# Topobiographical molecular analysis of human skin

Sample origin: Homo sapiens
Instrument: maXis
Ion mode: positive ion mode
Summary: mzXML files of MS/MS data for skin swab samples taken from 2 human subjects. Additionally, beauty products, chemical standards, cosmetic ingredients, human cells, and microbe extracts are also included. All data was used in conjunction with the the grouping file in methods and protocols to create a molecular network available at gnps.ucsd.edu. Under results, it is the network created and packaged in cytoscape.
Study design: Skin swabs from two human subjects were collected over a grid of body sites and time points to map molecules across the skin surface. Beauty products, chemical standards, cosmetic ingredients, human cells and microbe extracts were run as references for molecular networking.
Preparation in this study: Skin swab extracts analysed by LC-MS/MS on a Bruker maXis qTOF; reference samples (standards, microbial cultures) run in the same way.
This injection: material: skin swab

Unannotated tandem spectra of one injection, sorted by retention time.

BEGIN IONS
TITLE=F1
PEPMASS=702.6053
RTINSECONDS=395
133.085 23
163.074 27
177.115 12
221.137 22
309.195 18
315.293 18
343.158 12
353.224 12
354.228 11
365.136 61
503.304 22
685.510 100
686.513 61
687.519 15
END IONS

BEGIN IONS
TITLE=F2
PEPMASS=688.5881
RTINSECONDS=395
133.084 36
177.111 35
213.216 14
221.139 21
223.154 13
257.249 27
265.165 24
266.165 16
315.291 24
503.301 22
671.495 100
672.497 38
685.508 14
686.501 17
END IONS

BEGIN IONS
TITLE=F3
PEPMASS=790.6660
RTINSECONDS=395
117.091 28
135.103 24
155.083 27
177.116 29
277.095 38
283.180 35
287.150 24
327.251 24
405.215 24
447.317 26
465.376 31
773.565 100
774.553 58
789.154 31
END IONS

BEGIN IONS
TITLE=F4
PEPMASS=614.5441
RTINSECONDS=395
133.084 32
177.110 15
189.044 15
265.157 10
271.266 13
315.295 12
337.102 31
338.107 11
339.103 11
371.219 11
415.258 20
498.223 10
597.458 100
598.465 29
END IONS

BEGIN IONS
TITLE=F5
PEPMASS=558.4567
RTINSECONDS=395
102.067 29
133.085 42
177.111 41
377.213 18
443.315 17
459.282 15
501.001 15
549.893 100
550.388 39
550.892 23
552.370 47
552.862 22
553.393 21
556.447 15
END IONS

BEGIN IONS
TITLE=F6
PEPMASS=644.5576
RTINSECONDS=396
133.087 14
177.112 37
221.137 15
257.246 11
265.164 13
301.276 20
309.188 11
353.216 9
365.135 21
459.278 29
627.468 100
628.469 46
641.479 19
642.486 17
END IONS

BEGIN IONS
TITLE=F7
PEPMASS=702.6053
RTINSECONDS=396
133.086 19
163.077 18
177.111 18
183.211 10
221.137 19
227.235 12
309.187 13
315.286 20
343.153 12
365.134 66
685.513 100
686.514 80
686.801 11
687.516 23
END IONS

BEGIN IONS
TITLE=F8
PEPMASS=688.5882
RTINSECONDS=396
133.084 100
168.909 22
177.111 71
189.035 22
221.136 26
257.242 36
353.226 24
365.132 26
503.303 32
671.493 79
672.494 56
673.481 24
685.506 36
686.516 52
END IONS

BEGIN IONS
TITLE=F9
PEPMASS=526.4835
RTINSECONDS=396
133.085 20
155.103 7
177.112 18
183.214 8
221.140 18
271.266 13
327.201 29
328.207 7
428.260 17
467.793 7
508.375 9
509.404 100
510.405 24
511.410 7
END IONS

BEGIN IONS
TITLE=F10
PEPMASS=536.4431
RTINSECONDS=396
133.085 34
155.095 16
177.108 20
229.143 17
289.165 35
436.774 21
527.876 100
528.380 43
528.881 20
529.385 20
530.348 20
530.870 38
533.391 19
534.828 25
END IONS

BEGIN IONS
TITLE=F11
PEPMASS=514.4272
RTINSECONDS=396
133.084 23
177.113 13
221.138 11
315.287 12
414.759 24
415.259 15
417.237 12
494.312 12
505.865 100
506.365 61
506.867 29
508.341 35
508.842 35
509.345 15
END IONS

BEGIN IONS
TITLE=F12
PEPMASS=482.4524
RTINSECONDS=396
102.071 8
113.131 6
133.086 28
134.089 10
177.113 30
195.121 9
199.123 7
221.138 13
265.166 9
271.261 11
283.174 36
315.287 7
465.377 100
466.381 32
END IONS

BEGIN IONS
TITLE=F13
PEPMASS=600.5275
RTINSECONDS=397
133.086 31
177.111 29
221.138 10
257.249 17
261.111 15
265.162 13
301.273 29
309.185 10
365.133 22
415.257 16
583.440 100
584.444 39
585.445 14
597.457 11
END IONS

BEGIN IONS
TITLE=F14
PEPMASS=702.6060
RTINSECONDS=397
163.073 23
221.144 15
265.170 24
309.187 13
343.157 14
353.217 12
355.284 12
365.136 94
441.258 12
504.315 14
605.425 36
606.423 19
685.513 100
686.509 60
END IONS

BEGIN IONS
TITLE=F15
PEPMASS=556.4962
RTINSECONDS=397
117.094 7
133.087 24
177.112 17
213.220 7
221.137 16
257.248 18
265.165 10
301.272 19
371.230 36
372.226 7
539.417 100
540.419 36
550.394 8
553.427 8
END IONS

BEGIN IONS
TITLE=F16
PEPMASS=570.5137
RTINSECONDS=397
127.146 4
133.086 10
177.112 6
221.136 7
265.164 4
271.263 11
315.289 5
371.228 24
372.230 5
421.348 5
465.391 4
553.432 100
554.433 25
555.441 5
END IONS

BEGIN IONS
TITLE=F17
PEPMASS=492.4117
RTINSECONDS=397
102.067 9
133.086 36
221.138 10
384.237 15
392.750 13
393.254 10
395.229 16
475.338 13
483.852 100
484.354 48
484.854 21
485.344 10
486.328 25
486.831 19
END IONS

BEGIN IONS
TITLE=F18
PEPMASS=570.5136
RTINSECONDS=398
133.085 14
134.090 3
177.111 14
221.139 9
265.163 4
271.261 10
315.289 5
371.227 38
372.235 5
465.373 3
509.405 4
553.432 100
554.434 29
555.442 6
END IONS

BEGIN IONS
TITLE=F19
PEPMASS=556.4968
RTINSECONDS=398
133.087 19
177.113 26
221.142 12
257.246 12
301.275 15
371.227 26
372.220 13
451.363 7
458.785 8
496.391 6
539.418 100
540.419 29
541.423 8
553.434 9
END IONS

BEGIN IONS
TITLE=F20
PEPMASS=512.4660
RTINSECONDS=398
133.085 24
177.112 23
221.136 9
257.247 13
301.274 11
309.191 5
327.201 31
328.206 7
414.759 6
495.389 100
496.393 27
497.394 6
505.861 7
509.400 6
END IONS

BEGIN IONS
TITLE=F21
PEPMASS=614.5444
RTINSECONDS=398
133.086 28
177.112 15
183.211 8
221.137 20
271.265 16
315.292 17
327.200 12
337.104 13
415.252 40
416.259 19
421.349 8
597.459 100
598.460 52
599.463 16
END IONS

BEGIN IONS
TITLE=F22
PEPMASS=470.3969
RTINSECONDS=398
133.083 6
177.111 9
370.735 12
373.212 14
451.362 63
452.369 21
453.372 9
461.838 48
462.340 30
462.840 6
464.316 33
464.815 18
468.390 100
470.396 9
END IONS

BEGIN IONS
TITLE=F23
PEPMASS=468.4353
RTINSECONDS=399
133.085 30
169.194 5
177.112 23
213.219 5
221.138 9
257.247 12
265.162 9
283.175 37
284.178 11
301.272 10
362.222 10
362.721 6
451.363 100
452.367 26
END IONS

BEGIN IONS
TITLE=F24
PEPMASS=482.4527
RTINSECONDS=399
133.085 14
177.111 16
221.138 8
227.236 4
239.151 7
265.164 6
271.264 7
283.176 53
284.177 8
315.286 8
384.237 5
465.379 100
466.381 29
467.383 6
END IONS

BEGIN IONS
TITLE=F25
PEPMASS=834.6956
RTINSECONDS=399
133.087 44
177.111 21
183.215 18
265.165 16
271.262 28
397.238 16
591.246 14
685.510 15
737.504 24
738.510 25
751.388 15
817.590 100
818.606 52
819.585 16
END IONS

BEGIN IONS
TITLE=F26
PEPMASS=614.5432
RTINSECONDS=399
133.086 21
177.110 18
221.136 18
265.162 12
271.264 10
309.189 8
315.282 10
327.195 9
337.108 11
371.223 10
415.253 49
597.457 100
598.459 31
599.462 17
END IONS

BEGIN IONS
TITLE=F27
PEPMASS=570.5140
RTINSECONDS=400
133.086 12
177.112 13
221.138 20
265.165 10
271.264 8
279.208 5
297.239 8
309.201 6
315.290 8
316.291 6
371.227 31
372.233 11
553.430 100
554.433 41
END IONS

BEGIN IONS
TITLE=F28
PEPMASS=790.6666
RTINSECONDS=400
133.085 23
177.114 19
183.209 18
221.143 14
265.167 18
271.263 26
315.288 12
353.213 11
591.358 12
693.476 54
694.480 16
773.562 100
774.568 74
775.571 13
END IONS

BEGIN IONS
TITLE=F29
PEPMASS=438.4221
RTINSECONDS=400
133.086 26
134.089 4
151.096 4
177.111 20
183.210 6
221.133 3
239.149 62
240.152 7
241.155 3
271.261 5
315.291 7
377.329 3
421.352 100
422.355 28
END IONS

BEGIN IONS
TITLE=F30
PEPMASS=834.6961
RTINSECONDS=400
133.085 30
143.086 16
177.109 30
219.124 27
221.135 23
251.078 18
309.188 33
591.599 15
729.533 15
737.509 100
738.503 30
817.583 99
818.591 43
819.595 17
END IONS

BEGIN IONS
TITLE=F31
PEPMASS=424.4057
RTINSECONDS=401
133.087 62
151.096 14
169.199 13
177.112 26
195.122 13
196.126 14
221.138 21
239.148 74
240.149 17
257.249 17
318.198 19
407.336 100
408.340 27
422.358 15
END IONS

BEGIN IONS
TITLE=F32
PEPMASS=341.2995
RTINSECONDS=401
105.033 49
106.038 6
124.087 5
125.046 5
135.045 7
147.075 5
163.076 100
164.078 8
165.037 6
190.084 6
218.025 5
231.073 7
239.062 5
305.252 9
END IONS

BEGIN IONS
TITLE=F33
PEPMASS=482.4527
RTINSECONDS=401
127.150 4
133.086 12
177.111 22
183.208 4
184.219 4
221.137 8
271.259 10
283.175 52
284.180 8
315.287 4
450.298 4
465.379 100
466.383 28
467.383 4
END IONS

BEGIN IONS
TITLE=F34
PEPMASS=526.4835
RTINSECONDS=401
133.085 9
177.113 20
183.210 5
221.138 8
227.233 4
243.154 4
271.263 5
283.174 5
315.290 6
327.202 50
328.203 9
509.405 100
510.408 29
511.409 5
END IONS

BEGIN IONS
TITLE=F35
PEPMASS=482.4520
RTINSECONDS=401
133.085 19
177.111 14
178.114 4
221.139 7
222.140 5
239.149 4
240.150 4
265.163 5
271.260 5
283.176 60
284.176 9
465.377 100
466.385 46
467.383 4
END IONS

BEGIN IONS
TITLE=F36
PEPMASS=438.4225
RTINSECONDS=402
107.086 3
133.085 23
134.092 7
177.110 13
183.210 5
195.121 5
221.138 9
239.149 89
240.151 9
310.157 4
315.284 4
333.307 4
421.352 100
422.354 21
END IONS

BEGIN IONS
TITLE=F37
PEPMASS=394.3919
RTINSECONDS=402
107.084 5
133.086 44
134.089 9
177.113 25
183.209 6
195.123 99
196.125 10
197.128 5
199.125 5
296.178 6
303.192 6
312.264 6
377.327 100
378.326 35
END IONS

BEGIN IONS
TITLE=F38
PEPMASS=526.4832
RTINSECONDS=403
113.133 4
117.092 5
127.147 5
133.085 14
177.113 11
183.212 5
221.138 8
315.289 8
327.201 54
328.205 8
494.314 4
509.404 100
510.407 26
511.412 7
END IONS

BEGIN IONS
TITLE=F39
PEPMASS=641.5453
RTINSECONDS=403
133.085 22
177.112 21
221.137 9
309.192 8
315.287 7
325.199 100
326.201 25
337.105 77
338.109 14
341.173 18
342.169 11
353.218 9
415.255 11
459.278 19
END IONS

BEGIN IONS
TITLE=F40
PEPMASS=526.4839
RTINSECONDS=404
133.086 14
177.112 12
183.209 7
221.139 9
239.150 3
271.262 3
283.175 3
309.188 3
315.287 6
327.202 63
328.204 7
509.406 100
510.410 30
511.416 6
END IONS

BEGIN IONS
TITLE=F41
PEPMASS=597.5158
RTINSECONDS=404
117.092 18
133.085 93
177.112 100
183.212 42
221.141 33
227.240 19
239.147 22
271.264 54
315.288 50
415.252 96
416.246 26
509.409 20
553.430 26
554.433 24
END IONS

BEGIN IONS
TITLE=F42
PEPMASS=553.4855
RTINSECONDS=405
117.090 16
127.147 16
133.086 67
134.087 16
177.112 65
183.211 19
265.165 36
271.264 28
283.178 14
309.186 12
315.287 22
327.203 12
371.227 100
372.232 12
END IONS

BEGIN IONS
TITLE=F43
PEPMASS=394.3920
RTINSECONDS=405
113.132 4
124.079 4
133.084 19
151.096 6
177.111 12
179.001 4
183.211 4
195.123 98
196.125 14
255.130 6
316.137 4
377.326 100
378.330 22
379.330 7
END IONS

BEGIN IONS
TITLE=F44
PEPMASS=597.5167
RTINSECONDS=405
117.091 16
133.086 100
175.094 16
177.110 98
183.211 17
221.138 35
227.232 15
265.164 26
271.264 24
309.189 31
315.292 45
327.201 27
415.254 84
416.250 31
END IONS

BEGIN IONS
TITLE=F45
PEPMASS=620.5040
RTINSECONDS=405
205.094 43
230.152 47
243.149 47
275.958 59
325.199 80
337.105 73
374.992 51
457.241 57
483.258 47
483.289 47
556.707 43
588.098 45
617.430 67
617.486 100
END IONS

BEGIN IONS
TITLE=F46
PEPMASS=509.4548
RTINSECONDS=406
133.086 67
134.090 8
177.111 51
178.117 7
183.211 20
221.137 13
222.143 7
239.146 11
271.263 16
283.174 21
316.297 9
327.202 100
328.205 17
506.343 7
END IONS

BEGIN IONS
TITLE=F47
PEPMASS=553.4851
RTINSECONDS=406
111.117 10
131.071 18
133.086 100
177.113 42
183.219 9
221.136 18
265.164 20
271.269 16
283.173 10
327.195 15
371.228 61
372.229 25
465.387 18
509.406 10
END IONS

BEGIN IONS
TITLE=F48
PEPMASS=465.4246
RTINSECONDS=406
99.118 8
127.146 10
133.086 52
134.089 7
177.112 49
178.113 8
183.213 7
195.121 10
221.138 9
239.148 24
271.262 13
283.175 100
284.178 20
285.179 7
END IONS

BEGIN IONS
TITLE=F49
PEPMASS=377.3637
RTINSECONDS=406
113.132 7
127.149 6
133.086 48
134.090 10
137.060 7
141.168 9
151.097 13
177.109 18
178.114 7
183.207 7
195.122 100
196.129 22
328.940 6
337.128 9
END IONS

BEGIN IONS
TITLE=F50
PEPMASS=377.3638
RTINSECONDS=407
105.031 4
113.132 8
133.085 34
134.090 4
151.091 7
155.100 4
177.113 12
178.111 4
195.123 100
196.126 9
247.068 4
333.300 6
350.206 5
375.720 4
END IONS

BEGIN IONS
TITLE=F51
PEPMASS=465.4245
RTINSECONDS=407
127.146 9
133.086 36
151.107 6
175.096 6
177.112 22
178.111 6
183.211 9
195.122 6
221.141 9
239.148 11
240.154 6
283.174 100
284.181 17
285.174 6
END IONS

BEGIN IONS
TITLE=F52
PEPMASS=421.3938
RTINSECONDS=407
89.057 7
123.119 5
133.087 42
151.096 8
177.112 38
195.124 15
221.136 12
238.945 4
239.149 100
240.156 15
272.270 4
298.991 5
333.297 7
417.237 4
END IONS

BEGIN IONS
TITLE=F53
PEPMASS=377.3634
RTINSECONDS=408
107.070 7
113.133 11
127.148 4
133.087 35
134.087 5
151.096 9
177.116 7
178.119 6
183.214 9
195.123 100
196.127 12
197.122 7
359.264 4
360.225 4
END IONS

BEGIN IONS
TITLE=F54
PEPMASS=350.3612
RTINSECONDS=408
107.070 4
113.135 4
117.091 2
127.149 5
133.086 13
151.097 100
152.098 10
183.210 3
191.116 3
227.125 2
271.260 3
290.207 3
333.298 30
334.302 8
END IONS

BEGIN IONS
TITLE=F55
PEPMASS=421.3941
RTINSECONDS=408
109.077 4
113.133 5
133.086 30
141.163 5
149.029 5
177.113 14
183.214 7
195.120 5
196.146 4
221.137 5
239.149 100
240.149 12
319.977 5
329.153 4
END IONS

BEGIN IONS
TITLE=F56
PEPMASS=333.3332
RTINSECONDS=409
105.033 28
106.036 8
107.035 8
112.918 7
127.149 8
133.086 21
149.060 100
150.060 14
150.844 9
151.066 7
151.096 71
152.100 12
218.069 9
278.142 7
END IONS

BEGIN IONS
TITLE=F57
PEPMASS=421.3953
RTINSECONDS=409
89.062 11
114.971 9
133.085 64
134.096 11
177.111 19
183.209 11
195.121 19
221.143 14
239.150 100
240.150 16
261.196 8
337.102 11
377.334 11
404.295 10
END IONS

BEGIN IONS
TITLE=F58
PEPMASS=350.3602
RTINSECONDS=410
113.134 4
127.148 3
133.086 12
151.096 100
152.100 6
183.208 3
184.218 3
227.233 2
271.256 2
288.087 2
333.299 26
334.306 10
END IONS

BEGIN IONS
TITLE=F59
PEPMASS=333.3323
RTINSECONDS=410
105.034 15
106.036 6
133.085 12
141.165 7
147.049 7
149.060 100
150.061 21
151.094 34
183.204 5
197.996 7
308.048 5
311.063 5
313.213 7
331.225 6
END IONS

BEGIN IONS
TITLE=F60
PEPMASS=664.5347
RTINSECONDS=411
124.081 21
143.093 21
167.100 23
188.162 21
193.128 20
208.141 23
301.167 23
325.201 50
350.715 22
365.139 100
366.138 35
660.511 41
661.448 27
661.521 45
END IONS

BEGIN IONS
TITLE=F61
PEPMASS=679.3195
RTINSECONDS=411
117.091 2
149.067 3
196.023 3
201.096 2
337.105 68
338.109 10
339.121 3
365.135 100
366.138 25
367.139 7
595.435 2
670.332 3
677.442 5
677.479 2
END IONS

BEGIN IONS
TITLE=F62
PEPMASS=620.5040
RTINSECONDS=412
119.089 37
121.098 46
132.117 37
165.979 37
233.072 39
306.132 37
337.100 71
338.115 37
347.213 39
381.107 39
435.302 41
562.147 42
600.452 42
617.495 100
END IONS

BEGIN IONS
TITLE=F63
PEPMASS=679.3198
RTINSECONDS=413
283.172 3
337.001 3
337.105 44
338.106 7
339.112 4
365.136 100
366.137 28
367.143 4
368.153 4
397.698 3
398.253 3
613.255 3
624.467 3
677.485 4
END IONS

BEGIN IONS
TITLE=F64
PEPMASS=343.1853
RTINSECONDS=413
105.033 39
132.969 5
133.175 5
153.133 6
155.110 5
163.076 100
164.080 24
164.117 4
239.127 4
281.258 4
296.038 5
322.678 6
341.268 8
341.351 5
END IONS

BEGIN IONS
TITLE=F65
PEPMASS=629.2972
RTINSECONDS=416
106.042 44
111.086 45
155.103 52
190.103 39
255.233 52
261.107 100
261.132 50
261.894 42
304.038 39
325.199 48
337.105 63
338.115 37
362.243 37
447.309 40
END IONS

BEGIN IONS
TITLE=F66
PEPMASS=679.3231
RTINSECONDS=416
84.079 3
96.921 3
119.087 3
149.059 3
220.126 3
321.379 3
337.105 47
338.109 18
362.932 3
365.136 100
366.141 20
367.142 11
677.435 3
677.475 7
END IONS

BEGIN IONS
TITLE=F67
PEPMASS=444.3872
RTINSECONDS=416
112.083 100
145.016 62
164.078 76
168.924 59
197.010 68
229.125 71
239.053 65
271.157 65
299.200 71
349.153 76
377.035 62
408.270 62
424.419 62
442.173 65
END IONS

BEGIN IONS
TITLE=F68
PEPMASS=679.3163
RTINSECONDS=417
107.054 3
121.102 3
187.111 2
227.188 3
251.144 2
309.215 3
337.104 55
338.108 14
339.117 3
365.137 100
366.139 25
367.142 4
503.041 2
677.468 3
END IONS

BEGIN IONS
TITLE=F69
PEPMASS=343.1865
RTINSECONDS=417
98.125 4
105.034 43
106.036 6
114.037 5
149.057 4
163.075 100
164.079 15
189.044 4
249.176 4
305.041 4
307.270 4
321.123 4
324.295 5
331.212 4
END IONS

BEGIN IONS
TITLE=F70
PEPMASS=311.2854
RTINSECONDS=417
105.037 51
115.073 56
171.136 46
209.140 46
213.037 51
235.079 61
245.163 100
261.142 59
285.062 46
293.182 46
303.186 46
309.130 44
309.183 49
END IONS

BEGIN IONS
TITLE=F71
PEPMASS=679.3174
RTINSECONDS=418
98.072 3
232.129 2
332.999 2
337.105 51
338.106 21
345.238 3
351.248 2
365.136 100
366.139 27
367.140 6
617.709 2
END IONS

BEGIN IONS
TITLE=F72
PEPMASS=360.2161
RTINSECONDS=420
105.034 27
122.954 2
123.119 2
141.982 2
146.031 2
162.103 2
163.075 100
163.974 3
164.079 11
165.076 3
186.000 2
303.182 3
337.231 3
357.284 4
END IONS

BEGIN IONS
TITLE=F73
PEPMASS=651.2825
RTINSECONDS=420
125.139 4
163.079 4
177.112 5
233.130 4
283.168 4
295.682 4
327.761 6
337.105 100
338.108 21
339.106 9
339.217 5
365.135 5
600.940 4
644.953 5
END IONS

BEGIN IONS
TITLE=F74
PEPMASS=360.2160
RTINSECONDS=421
105.033 37
106.036 3
115.047 3
163.076 100
164.079 22
215.061 3
313.181 3
323.300 3
END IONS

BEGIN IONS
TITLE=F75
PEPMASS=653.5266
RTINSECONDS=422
133.086 3
177.123 3
244.920 3
337.105 100
338.107 27
339.109 5
345.234 3
365.134 13
366.137 4
467.295 3
563.808 3
611.372 3
618.352 3
650.311 3
END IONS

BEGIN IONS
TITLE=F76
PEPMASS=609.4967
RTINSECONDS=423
111.075 45
133.088 51
142.120 48
155.100 82
163.075 100
221.118 43
238.168 49
329.323 45
395.371 62
396.388 54
428.266 45
559.662 43
600.925 57
601.422 49
END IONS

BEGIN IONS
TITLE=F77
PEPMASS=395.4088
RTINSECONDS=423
107.090 10
119.090 11
131.087 19
133.086 26
159.116 16
171.113 12
177.112 16
195.122 100
196.131 13
271.264 13
289.290 12
297.267 10
377.326 80
378.333 25
END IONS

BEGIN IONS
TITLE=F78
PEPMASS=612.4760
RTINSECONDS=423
133.086 17
276.150 9
310.986 9
325.195 14
337.106 14
395.373 9
396.365 10
531.419 10
600.924 15
601.920 12
609.435 56
609.938 100
610.443 20
610.940 13
END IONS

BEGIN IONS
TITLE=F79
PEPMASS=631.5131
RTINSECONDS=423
133.086 8
261.110 40
262.117 14
310.177 8
409.125 30
412.132 10
435.335 8
453.351 9
478.776 15
507.198 19
508.201 15
579.859 8
629.238 100
629.396 14
END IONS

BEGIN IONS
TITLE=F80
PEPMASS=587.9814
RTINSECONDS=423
102.067 17
124.082 28
133.086 100
177.113 23
247.090 15
252.255 17
337.101 52
459.843 17
578.910 61
579.412 76
580.409 19
581.378 28
581.887 17
585.318 22
END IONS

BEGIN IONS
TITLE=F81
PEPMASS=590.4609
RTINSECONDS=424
135.103 11
146.096 14
312.292 11
337.105 23
365.130 14
471.331 12
578.906 17
579.414 24
579.911 18
581.894 11
587.422 97
587.923 100
588.429 56
588.934 15
END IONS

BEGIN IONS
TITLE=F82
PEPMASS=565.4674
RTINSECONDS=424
124.076 27
133.088 48
166.089 27
177.110 32
399.273 45
551.316 38
556.900 75
557.394 89
557.902 45
558.391 42
558.496 27
559.367 100
559.881 58
560.385 38
END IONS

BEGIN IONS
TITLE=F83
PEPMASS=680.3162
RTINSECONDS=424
111.044 2
199.091 2
213.075 2
280.322 3
301.803 2
337.105 51
338.106 16
339.109 4
365.083 3
365.136 100
366.140 28
367.141 4
455.288 2
677.360 3
END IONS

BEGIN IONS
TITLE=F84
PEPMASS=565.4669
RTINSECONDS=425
113.136 15
124.092 17
133.087 46
251.125 22
434.481 17
474.266 18
556.111 17
556.897 100
557.404 73
557.894 33
558.392 26
558.902 23
559.368 39
560.871 22
END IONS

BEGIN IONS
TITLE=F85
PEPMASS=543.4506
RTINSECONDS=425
102.067 14
133.085 24
217.119 14
239.147 14
323.250 13
337.100 14
534.881 100
535.387 93
535.888 27
536.889 22
537.362 31
537.869 30
541.390 15
541.453 23
END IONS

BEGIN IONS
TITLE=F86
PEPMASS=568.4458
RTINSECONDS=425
133.085 16
177.109 11
365.129 13
407.287 8
411.031 8
556.898 25
557.400 30
557.892 12
559.374 13
559.872 12
565.412 70
565.915 100
566.412 33
566.916 10
END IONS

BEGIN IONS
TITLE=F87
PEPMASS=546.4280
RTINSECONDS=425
133.087 18
177.111 8
267.184 8
329.302 11
337.105 26
377.215 10
439.251 8
534.886 46
535.388 27
537.358 14
537.859 23
543.397 57
543.895 100
544.395 26
END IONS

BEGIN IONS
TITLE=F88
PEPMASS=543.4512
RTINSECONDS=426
133.085 30
197.227 14
266.178 9
285.287 15
337.104 26
413.287 11
534.883 100
535.387 40
535.890 26
536.394 15
537.361 64
537.860 43
538.364 10
538.860 13
END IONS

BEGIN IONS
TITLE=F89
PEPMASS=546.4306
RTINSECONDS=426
102.069 23
133.086 13
221.144 11
289.168 12
337.108 22
534.884 44
535.381 24
535.887 12
537.365 17
537.866 15
543.395 100
543.900 78
544.403 43
544.902 13
END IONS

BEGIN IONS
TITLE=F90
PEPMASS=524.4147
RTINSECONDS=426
133.087 12
221.142 16
414.766 18
512.869 43
513.372 50
513.871 16
514.373 12
515.349 30
515.852 12
516.348 23
521.383 100
521.886 86
522.386 44
522.887 14
END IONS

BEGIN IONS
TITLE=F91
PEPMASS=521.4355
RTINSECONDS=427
133.087 15
177.111 20
210.117 7
285.279 15
286.283 10
295.696 10
414.768 11
512.870 100
513.373 58
513.874 37
514.874 9
515.348 50
515.847 30
519.349 10
END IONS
